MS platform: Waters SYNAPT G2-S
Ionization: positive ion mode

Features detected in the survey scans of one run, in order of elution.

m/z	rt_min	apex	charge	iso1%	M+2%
204.125	13.45	1.1e3	-	-	-
792.590	13.45	1.0e3	-	-	-
774.545	13.45	9.4e2	-	-	-
784.518	13.45	8.8e2	-	-	-
624.590	13.46	6.3e3	1	41	-
270.279	13.46	4.4e3	-	-	-
720.551	13.46	3.6e3	-	-	-
605.348	13.46	3.4e3	-	-	-
691.427	13.46	2.8e3	-	-	-
786.598	13.46	2.5e3	1	53	-
742.522	13.46	1.8e3	-	-	-
187.097	13.46	1.4e3	-	-	-
829.538	13.46	1.3e3	-	-	-
335.193	13.46	1.2e3	-	-	-
552.332	13.46	1.2e3	-	-	-
747.484	13.46	1.0e3	-	-	-
511.312	13.46	9.6e2	-	-	-
353.266	13.48	4.9e3	-	-	-
834.597	13.48	4.7e3	1	45	-
265.252	13.48	4.7e3	-	-	-
247.242	13.48	3.6e3	-	-	-
413.184	13.48	3.3e3	-	-	-
746.571	13.48	2.8e3	-	-	-
844.527	13.48	2.7e3	1	62	-
718.530	13.48	2.0e3	1	63	-
752.529	13.48	1.9e3	-	-	-
856.581	13.48	1.8e3	-	-	-
747.501	13.48	1.6e3	-	-	-
727.509	13.48	1.6e3	-	-	-
263.237	13.48	1.5e3	-	-	-
872.538	13.48	1.4e3	-	-	-
399.249	13.48	1.4e3	-	-	-
752.505	13.48	1.4e3	-	-	-
811.594	13.48	1.1e3	-	-	-
265.191	13.48	1.1e3	-	-	-
229.120	13.48	1.1e3	-	-	-
281.147	13.48	9.3e2	-	-	-
243.134	13.48	9.0e2	-	-	-
829.551	13.50	2.5e3	-	-	-
499.344	13.50	2.3e3	-	-	-
623.373	13.50	1.9e3	-	-	-
702.545	13.50	1.4e3	-	-	-
993.606	13.50	1.4e3	-	-	-
521.299	13.50	1.2e3	-	-	-
855.560	13.50	1.1e3	-	-	-
312.362	13.50	1.1e3	-	-	-
721.466	13.50	1.1e3	-	-	-
267.208	13.50	1.1e3	-	-	-
833.581	13.53	3.7e3	-	-	-
788.604	13.53	1.8e3	-	-	-
301.176	13.53	1.3e3	-	-	-
775.487	13.53	1.2e3	-	-	-
453.783	13.53	1.1e3	-	-	-
449.235	13.53	9.2e2	-	-	-
245.227	13.53	8.0e2	-	-	-
376.318	13.54	4.1e3	-	-	-
745.485	13.54	3.2e3	-	-	-
551.336	13.54	2.5e3	-	-	-
844.516	13.54	2.1e3	1	79	-
336.326	13.54	1.9e3	-	-	-
703.582	13.54	1.7e3	-	-	-
721.552	13.54	1.6e3	-	-	-
449.362	13.54	1.6e3	-	-	-
507.363	13.54	1.6e3	-	-	-
637.394	13.54	1.6e3	-	-	-
677.465	13.54	1.5e3	-	-	-
551.316	13.54	1.5e3	-	-	-
450.266	13.54	1.4e3	-	-	-
311.295	13.54	1.4e3	-	-	-
905.541	13.54	1.3e3	-	-	-
794.495	13.54	1.2e3	-	-	-
231.136	13.54	1.1e3	-	-	-
703.555	13.54	1.0e3	-	-	-
217.120	13.54	9.5e2	-	-	-
793.564	13.54	9.5e2	-	-	-
792.559	13.54	9.0e2	-	-	-
656.541	13.54	7.7e2	-	-	-
729.505	13.56	2.2e3	-	-	-
854.574	13.56	2.2e3	-	-	-
757.537	13.56	1.8e3	-	-	-
845.519	13.56	1.6e3	-	-	-
354.336	13.56	1.5e3	-	-	-
451.300	13.56	1.4e3	-	-	-
299.223	13.56	1.0e3	-	-	-
543.363	13.58	5.0e3	1	47	-
828.547	13.58	4.3e3	-	-	-
786.587	13.58	2.3e3	-	-	-
581.316	13.58	2.1e3	-	-	-
304.300	13.58	1.7e3	-	-	-
217.106	13.58	1.2e3	-	-	-
661.474	13.58	1.2e3	-	-	-
785.562	13.58	9.0e2	-	-	-
566.353	13.59	2.7e3	-	-	-
717.523	13.59	1.3e3	-	-	-
830.544	13.59	1.2e3	-	-	-
579.384	13.59	9.3e2	-	-	-
261.131	13.63	1.0e3	-	-	-
582.206	13.65	3.1e3	-	-	-
182.191	13.65	8.9e2	-	-	-
268.979	13.66	6.6e3	-	-	-
209.013	13.66	6.5e3	-	-	-
265.020	13.66	4.5e3	-	-	-
225.043	13.66	4.5e3	-	-	-
543.154	13.66	4.0e3	-	-	-
192.981	13.66	3.0e3	-	-	-
339.038	13.66	2.9e3	-	-	-
191.001	13.66	2.9e3	-	-	-
375.097	13.66	2.7e3	-	-	-
326.966	13.66	2.7e3	-	-	-
251.023	13.66	2.6e3	-	-	-
297.083	13.66	2.0e3	-	-	-
252.022	13.66	1.9e3	-	-	-
578.657	13.66	1.9e3	-	-	-
855.571	13.66	1.8e3	-	-	-
285.045	13.66	1.7e3	-	-	-
856.574	13.66	1.6e3	-	-	-
566.344	13.66	1.4e3	-	-	-
356.226	13.66	1.3e3	-	-	-
723.506	13.66	1.2e3	-	-	-
175.098	13.66	1.2e3	-	-	-
291.994	13.68	4.2e3	-	-	-
299.062	13.68	3.0e3	-	-	-
635.387	13.68	3.0e3	1	33	-
834.586	13.68	2.8e3	-	-	-
297.045	13.68	2.7e3	-	-	-
707.443	13.68	2.4e3	-	-	-
505.298	13.68	1.9e3	-	-	-
701.531	13.68	1.7e3	-	-	-
149.083	13.68	1.7e3	-	-	-
577.358	13.68	1.5e3	-	-	-
165.114	13.68	1.2e3	-	-	-
202.109	13.68	1.2e3	-	-	-
449.359	13.68	1.1e3	-	-	-
136.088	13.68	1.1e3	-	-	-
176.094	13.68	1.0e3	-	-	-
250.178	13.70	6.1e3	-	-	-
791.477	13.70	5.9e3	1	40	-
337.291	13.70	5.4e3	-	-	-
581.256	13.70	4.7e3	1	28	-
551.330	13.70	4.3e3	-	-	-
471.219	13.70	4.1e3	-	-	-
362.303	13.70	4.0e3	-	-	-
301.075	13.70	3.6e3	-	-	-
691.492	13.70	3.6e3	-	-	-
607.392	13.70	3.5e3	-	-	-
437.262	13.70	3.3e3	-	-	-
593.379	13.70	2.8e3	-	-	-
593.403	13.70	2.6e3	-	-	-
675.525	13.70	2.6e3	1	60	-
722.516	13.70	2.4e3	-	-	-
271.263	13.70	2.1e3	-	-	-
682.523	13.70	2.1e3	-	-	-
767.539	13.70	1.8e3	-	-	-
421.266	13.70	1.8e3	-	-	-
537.350	13.70	1.8e3	-	-	-
389.397	13.70	1.6e3	-	-	-
689.410	13.70	1.6e3	-	-	-
691.418	13.70	1.5e3	-	-	-
767.344	13.70	1.4e3	-	-	-
661.413	13.70	1.3e3	-	-	-
178.109	13.70	1.3e3	-	-	-
733.484	13.70	1.2e3	-	-	-
563.303	13.70	1.0e3	-	-	-
524.472	13.70	8.7e2	-	-	-
239.238	13.71	5.6e3	-	-	-
491.283	13.71	5.0e3	1	28	-
266.173	13.71	4.3e3	-	-	-
257.248	13.71	3.6e3	-	-	-
846.538	13.71	3.5e3	-	-	-
455.312	13.71	3.5e3	-	-	-
661.496	13.71	2.9e3	-	-	-
701.420	13.71	2.7e3	-	-	-
481.314	13.71	2.6e3	-	-	-
737.457	13.71	2.3e3	-	-	-
792.472	13.71	2.0e3	-	-	-
565.365	13.71	1.9e3	-	-	-
575.338	13.71	1.9e3	-	-	-
359.244	13.71	1.9e3	-	-	-
587.549	13.71	1.9e3	-	-	-
833.572	13.71	1.6e3	-	-	-
519.367	13.71	1.4e3	-	-	-
615.059	13.71	1.3e3	-	-	-
774.533	13.71	1.1e3	-	-	-
685.431	13.73	3.7e3	-	-	-
441.324	13.73	2.1e3	-	-	-
657.302	13.73	1.8e3	-	-	-
822.514	13.73	1.6e3	-	-	-
109.102	13.73	1.5e3	-	-	-
642.523	13.73	1.3e3	-	-	-
725.550	13.73	1.2e3	-	-	-
721.547	13.73	1.2e3	-	-	-
789.523	13.73	1.1e3	-	-	-
738.552	13.73	1.1e3	-	-	-
361.366	13.73	1.0e3	-	-	-
533.294	13.73	1.0e3	-	-	-
451.279	13.75	5.4e3	-	-	-
665.626	13.75	5.1e3	1	56	-
752.519	13.75	4.3e3	-	-	-
337.209	13.75	3.0e3	-	-	-
327.254	13.75	1.9e3	-	-	-
